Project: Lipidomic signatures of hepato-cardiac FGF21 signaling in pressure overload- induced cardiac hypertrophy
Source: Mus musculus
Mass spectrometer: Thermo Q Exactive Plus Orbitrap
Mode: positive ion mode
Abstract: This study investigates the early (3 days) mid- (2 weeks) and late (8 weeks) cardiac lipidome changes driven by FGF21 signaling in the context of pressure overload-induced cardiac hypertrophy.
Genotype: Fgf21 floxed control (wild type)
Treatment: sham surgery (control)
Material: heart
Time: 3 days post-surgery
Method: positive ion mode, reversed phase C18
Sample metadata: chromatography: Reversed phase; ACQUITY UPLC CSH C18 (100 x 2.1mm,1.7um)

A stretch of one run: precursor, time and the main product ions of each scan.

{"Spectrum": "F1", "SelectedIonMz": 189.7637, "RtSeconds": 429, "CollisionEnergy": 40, "productMz": [50.9460,96.5811,104.9108,105.2850,119.7828,169.3537,185.5336], "rel": [867,950,999,789,870,983,905]}

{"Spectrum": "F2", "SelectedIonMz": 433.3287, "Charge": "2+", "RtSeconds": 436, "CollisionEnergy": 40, "productMz": [81.0704,84.0811,99.0443,102.0916,123.1169,145.0496,154.5523,159.0645,161.3421,202.1071,216.1232,311.2938,326.2677,326.7727,368.3536,433.3320,478.7769,570.2686], "rel": [175,148,105,240,227,162,92,100,77,223,117,355,999,161,143,425,87,79]}

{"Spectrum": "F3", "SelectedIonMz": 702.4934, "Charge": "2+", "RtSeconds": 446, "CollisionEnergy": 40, "productMz": [99.0444,102.0917,115.0392,123.1169,124.9996,145.0496,159.0648,184.0731,202.1071,216.1228,283.2621,284.1849,284.2656,285.1810,340.3204,341.3248,595.9332,702.4921], "rel": [114,352,71,290,165,142,183,999,262,309,334,72,64,98,351,74,61,568]}

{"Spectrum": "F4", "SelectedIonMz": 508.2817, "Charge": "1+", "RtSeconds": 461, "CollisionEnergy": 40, "productMz": [67.0548,81.0702,91.0547,95.0862,98.9848,145.1014,155.0096,354.2794,508.2803], "rel": [345,550,487,411,619,432,419,534,999]}

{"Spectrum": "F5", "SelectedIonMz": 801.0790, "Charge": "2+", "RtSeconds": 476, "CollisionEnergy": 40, "productMz": [123.1161,124.9989,128.1066,145.0485,184.0730,185.0762,186.0773,202.1076,311.2935,312.2977,324.2157,368.3515,369.3549,660.5067,685.4924,758.4796,801.0779,1418.9846], "rel": [211,152,102,183,877,101,91,335,481,133,87,478,143,104,65,128,999,71]}

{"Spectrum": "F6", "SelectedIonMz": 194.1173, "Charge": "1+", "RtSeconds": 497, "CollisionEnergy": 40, "productMz": [58.0660,107.0493,119.9736,134.0971,135.0439,136.0754,138.0549,148.1116,176.1070,194.1172], "rel": [194,137,48,45,879,37,37,70,54,999]}

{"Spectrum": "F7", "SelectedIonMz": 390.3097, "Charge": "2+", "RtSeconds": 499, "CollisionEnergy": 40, "productMz": [57.0706,61.7749,73.0291,81.0704,84.0812,95.0861,102.0917,123.1168,130.0862,221.0936,311.2935,330.1918,368.3517,390.3115,568.4583], "rel": [57,64,464,350,295,75,210,565,999,68,433,106,335,899,192]}

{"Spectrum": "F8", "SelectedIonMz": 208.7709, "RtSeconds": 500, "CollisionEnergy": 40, "productMz": [71.0377,111.0307,184.9110,204.0357], "rel": [910,861,999,944]}

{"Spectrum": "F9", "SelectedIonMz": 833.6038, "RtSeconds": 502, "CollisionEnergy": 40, "productMz": [89.9931,109.0763,124.9993,135.0738,184.0728,272.2473,366.8420,486.2676,486.4850,557.3484,607.8362,630.8820,774.2458], "rel": [459,443,562,419,999,527,541,579,644,586,604,517,601]}

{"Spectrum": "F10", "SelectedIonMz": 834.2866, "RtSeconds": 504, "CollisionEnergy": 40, "productMz": [60.0816,86.0969,124.9998,184.0730], "rel": [43,233,164,999]}

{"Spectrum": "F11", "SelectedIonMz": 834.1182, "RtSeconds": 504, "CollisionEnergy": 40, "productMz": [86.0970,124.9998,184.0730], "rel": [218,147,999]}

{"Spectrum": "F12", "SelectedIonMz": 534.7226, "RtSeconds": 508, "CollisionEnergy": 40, "productMz": [57.0707,81.0705,84.0812,102.0918,123.1170,145.0499,202.1072,311.2937,368.3563,467.8608,534.7242], "rel": [289,639,999,567,496,526,777,454,508,468,421]}

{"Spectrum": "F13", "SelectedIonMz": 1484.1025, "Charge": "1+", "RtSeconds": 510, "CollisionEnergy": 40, "productMz": [124.9998,184.0730,734.5688], "rel": [215,999,399]}

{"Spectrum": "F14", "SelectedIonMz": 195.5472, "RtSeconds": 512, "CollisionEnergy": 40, "productMz": [73.9680,89.0604,107.0852,185.1932], "rel": [318,999,361,309]}

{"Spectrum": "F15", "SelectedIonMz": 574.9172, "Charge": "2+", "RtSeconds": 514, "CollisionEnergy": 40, "productMz": [81.0704,84.0813,95.0859,99.0445,102.0917,115.0391,123.1168,145.0494,159.0646,202.1069,216.1227,284.1858,311.2934,368.3524,467.8571,574.9172,699.4071,851.6340], "rel": [221,296,68,111,313,83,247,117,164,264,338,59,274,286,168,999,77,56]}

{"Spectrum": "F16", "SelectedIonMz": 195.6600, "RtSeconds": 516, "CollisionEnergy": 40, "productMz": [50.9817,83.9777], "rel": [886,999]}

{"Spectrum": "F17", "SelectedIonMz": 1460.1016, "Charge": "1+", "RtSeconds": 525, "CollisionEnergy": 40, "productMz": [124.9998,184.0730,760.5836], "rel": [223,999,394]}

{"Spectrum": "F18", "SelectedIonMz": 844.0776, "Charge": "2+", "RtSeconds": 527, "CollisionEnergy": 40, "productMz": [123.1167,124.9993,145.0485,159.0640,166.1581,184.0733,202.1070,216.1228,283.2620,284.1837,285.1794,340.3201,391.7449,567.3619,658.5756,757.3488,844.0752,1389.9578], "rel": [160,51,101,66,53,214,217,182,157,40,68,225,29,30,29,29,999,44]}

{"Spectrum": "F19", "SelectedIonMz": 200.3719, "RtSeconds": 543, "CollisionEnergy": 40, "productMz": [69.9489,74.0973,154.9236], "rel": [720,999,674]}

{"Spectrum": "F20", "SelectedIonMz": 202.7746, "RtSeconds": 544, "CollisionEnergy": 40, "productMz": [70.1590,101.5901,109.8694,142.2709,153.2494], "rel": [723,887,913,999,814]}

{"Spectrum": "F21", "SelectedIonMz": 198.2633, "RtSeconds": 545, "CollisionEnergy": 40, "productMz": [85.9433,105.1001,123.0805,132.1631], "rel": [573,615,999,572]}

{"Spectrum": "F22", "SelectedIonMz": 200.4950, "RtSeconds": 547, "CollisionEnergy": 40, "productMz": [78.0863,95.1259], "rel": [999,891]}

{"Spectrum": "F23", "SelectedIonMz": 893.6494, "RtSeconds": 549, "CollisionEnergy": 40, "productMz": [102.1281,651.5343], "rel": [999,359]}

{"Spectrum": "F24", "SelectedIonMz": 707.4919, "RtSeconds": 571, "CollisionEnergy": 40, "productMz": [57.0707,70.0957,86.0973,102.9012,104.8715,121.0289,170.1232,184.0725,327.0769,342.0275,383.1375,439.1997,495.2599,546.8938,593.5074], "rel": [354,335,437,323,308,394,320,449,999,377,591,641,376,341,367]}

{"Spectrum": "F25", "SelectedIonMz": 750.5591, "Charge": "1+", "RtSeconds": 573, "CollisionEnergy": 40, "productMz": [88.1126], "rel": [999]}

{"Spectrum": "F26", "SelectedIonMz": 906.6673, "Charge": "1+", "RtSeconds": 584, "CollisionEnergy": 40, "productMz": [71.0736,86.0969,98.9843,124.9998,184.0730,848.6094], "rel": [49,333,49,250,999,141]}

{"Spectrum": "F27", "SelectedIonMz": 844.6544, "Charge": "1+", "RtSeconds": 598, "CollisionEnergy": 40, "productMz": [60.0815,71.0737,86.0970,98.9846,124.9998,184.0730,786.5987], "rel": [49,40,302,42,163,999,105]}

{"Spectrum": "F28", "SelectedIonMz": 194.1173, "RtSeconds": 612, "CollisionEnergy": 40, "productMz": [58.0660,107.0495,135.0439,148.1115,149.0593,152.0701,194.1171], "rel": [186,133,824,49,40,36,999]}

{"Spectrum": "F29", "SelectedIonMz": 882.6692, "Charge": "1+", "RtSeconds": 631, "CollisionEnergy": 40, "productMz": [86.0969,124.9998,184.0730,824.6154], "rel": [274,182,999,119]}

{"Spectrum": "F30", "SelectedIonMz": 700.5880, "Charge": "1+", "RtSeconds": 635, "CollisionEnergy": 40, "productMz": [59.0611,60.0816], "rel": [50,999]}

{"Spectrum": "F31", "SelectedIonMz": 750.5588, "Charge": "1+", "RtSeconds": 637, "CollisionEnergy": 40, "productMz": [88.1125], "rel": [999]}

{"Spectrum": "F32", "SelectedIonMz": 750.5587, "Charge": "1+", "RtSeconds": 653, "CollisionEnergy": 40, "productMz": [88.1126], "rel": [999]}

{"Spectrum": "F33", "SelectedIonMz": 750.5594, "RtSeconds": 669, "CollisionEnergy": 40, "productMz": [88.1126], "rel": [999]}

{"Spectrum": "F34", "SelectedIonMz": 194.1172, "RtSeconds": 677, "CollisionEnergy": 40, "productMz": [58.0659,107.0495,135.0439,148.1109,149.0598,152.0705,176.1063,194.1171], "rel": [232,147,853,52,46,37,37,999]}

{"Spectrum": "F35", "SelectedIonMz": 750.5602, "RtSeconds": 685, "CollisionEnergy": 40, "productMz": [88.1125], "rel": [999]}

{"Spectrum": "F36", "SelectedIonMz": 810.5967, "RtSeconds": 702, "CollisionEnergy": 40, "productMz": [57.0708,67.0550,69.0706,71.0737,71.0862,81.0705,83.0861,86.0970,95.0859,97.1016,109.1015,124.9998,146.9816,184.0731,605.5497,627.5316,751.5235,810.5952], "rel": [161,141,148,204,85,175,90,999,177,72,91,210,957,951,109,530,535,609]}

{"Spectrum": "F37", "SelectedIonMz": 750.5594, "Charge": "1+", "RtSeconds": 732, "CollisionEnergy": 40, "productMz": [88.1125], "rel": [999]}

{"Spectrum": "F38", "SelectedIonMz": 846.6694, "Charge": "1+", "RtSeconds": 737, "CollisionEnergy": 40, "productMz": [86.0970,124.9999,184.0730,788.6127], "rel": [298,175,999,86]}

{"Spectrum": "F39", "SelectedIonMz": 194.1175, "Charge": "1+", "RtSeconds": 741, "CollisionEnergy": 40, "productMz": [58.0659,105.0699,107.0494,135.0438,136.0757,139.1612,148.1116,149.0593,152.0705,176.1064,194.1172], "rel": [159,38,187,727,32,29,52,44,38,50,999]}

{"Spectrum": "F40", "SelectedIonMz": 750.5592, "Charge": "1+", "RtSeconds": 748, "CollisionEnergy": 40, "productMz": [88.1126], "rel": [999]}

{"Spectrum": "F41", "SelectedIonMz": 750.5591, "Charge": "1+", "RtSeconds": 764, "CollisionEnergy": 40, "productMz": [88.1125], "rel": [999]}

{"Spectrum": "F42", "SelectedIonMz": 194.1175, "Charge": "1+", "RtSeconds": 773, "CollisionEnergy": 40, "productMz": [58.0660,107.0493,133.0652,135.0439,148.1116,149.0593,152.0706,176.1067,194.1172], "rel": [244,147,36,797,39,36,34,46,999]}

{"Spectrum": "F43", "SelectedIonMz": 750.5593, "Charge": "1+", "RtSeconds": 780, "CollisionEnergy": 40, "productMz": [88.1126], "rel": [999]}

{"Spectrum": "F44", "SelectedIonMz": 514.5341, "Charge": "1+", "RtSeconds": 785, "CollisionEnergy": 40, "productMz": [58.0660,60.0816,65.0396,88.1125,91.0547,96.0811,102.1281,106.0841,119.0857,147.0554,240.2682,398.3680,422.4713,514.5325], "rel": [458,36,27,146,440,24,33,29,58,24,327,30,364,999]}

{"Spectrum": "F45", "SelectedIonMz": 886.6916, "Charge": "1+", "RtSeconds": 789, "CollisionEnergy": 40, "productMz": [73.0869,86.0968,86.8780,88.1124,91.0546,95.0857,119.0855,123.1172,184.0728,218.8347,290.0497,377.9326,545.9708,615.1190], "rel": [371,361,389,490,999,590,549,496,610,366,388,476,424,434]}

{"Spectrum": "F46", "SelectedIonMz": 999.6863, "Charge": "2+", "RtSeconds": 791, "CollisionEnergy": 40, "productMz": [145.0488,159.0658,172.0631,178.3837,202.1069,216.1224,285.1802,311.2948,315.5322,324.2171,338.2184,368.3507,392.2563,568.0274,893.1190,983.7584,999.6772,1195.5022], "rel": [352,126,87,88,714,259,201,275,75,147,92,403,84,94,142,96,999,100]}

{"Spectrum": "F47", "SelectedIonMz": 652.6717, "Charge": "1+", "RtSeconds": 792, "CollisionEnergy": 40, "productMz": [88.1126], "rel": [999]}

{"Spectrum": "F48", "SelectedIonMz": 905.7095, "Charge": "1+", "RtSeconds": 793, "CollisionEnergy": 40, "productMz": [91.0546,102.1280,184.0736,385.2720,420.3232], "rel": [48,999,72,256,129]}

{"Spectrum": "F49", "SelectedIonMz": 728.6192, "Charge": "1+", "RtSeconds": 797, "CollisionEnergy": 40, "productMz": [59.0611,60.0816,337.2741], "rel": [45,999,49]}

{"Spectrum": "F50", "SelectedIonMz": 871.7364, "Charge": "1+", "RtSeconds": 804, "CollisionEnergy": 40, "productMz": [86.0969,124.9998,184.0730], "rel": [263,202,999]}

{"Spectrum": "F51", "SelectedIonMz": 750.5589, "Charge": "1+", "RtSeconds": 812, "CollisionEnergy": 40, "productMz": [88.1126], "rel": [999]}

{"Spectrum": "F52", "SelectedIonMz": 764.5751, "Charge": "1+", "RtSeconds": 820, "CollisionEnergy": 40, "productMz": [60.0816,102.1280], "rel": [87,999]}

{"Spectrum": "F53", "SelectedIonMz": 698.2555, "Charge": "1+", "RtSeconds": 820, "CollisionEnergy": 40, "productMz": [73.0475,88.1125,91.0578,149.0446,167.0552,221.0838,225.0424,227.0218,239.0944,266.9997,281.0500,283.0295,285.0092,295.1024,299.0608,313.1121,355.0682,369.1211], "rel": [600,59,707,519,529,535,999,191,893,81,138,109,40,501,538,85,49,453]}

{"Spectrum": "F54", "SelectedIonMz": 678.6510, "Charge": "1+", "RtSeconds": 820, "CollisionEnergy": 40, "productMz": [59.0612,88.1126], "rel": [999,46]}

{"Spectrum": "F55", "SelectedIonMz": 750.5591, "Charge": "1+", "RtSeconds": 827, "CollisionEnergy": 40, "productMz": [88.1126], "rel": [999]}

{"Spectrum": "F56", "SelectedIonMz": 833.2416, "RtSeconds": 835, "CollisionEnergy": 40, "productMz": [73.0475,91.0579,149.0448,167.0552,184.0730,221.0839,225.0425,239.0945,268.9776,281.0505,283.0293,285.0094,286.0097,299.0610,300.0616,344.9763,355.0691,356.0698], "rel": [999,958,321,271,309,242,248,285,142,161,127,273,132,614,298,149,820,631]}

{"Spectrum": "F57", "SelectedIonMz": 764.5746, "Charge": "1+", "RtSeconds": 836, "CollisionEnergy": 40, "productMz": [60.0816,102.1280], "rel": [81,999]}

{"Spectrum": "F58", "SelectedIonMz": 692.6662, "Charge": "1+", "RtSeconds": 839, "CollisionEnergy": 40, "productMz": [59.0612], "rel": [999]}

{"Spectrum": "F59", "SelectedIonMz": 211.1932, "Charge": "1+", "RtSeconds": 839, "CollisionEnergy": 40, "productMz": [88.1125,151.1115], "rel": [999,57]}

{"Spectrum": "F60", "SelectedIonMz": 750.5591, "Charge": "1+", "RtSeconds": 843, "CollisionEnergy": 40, "productMz": [88.1125], "rel": [999]}
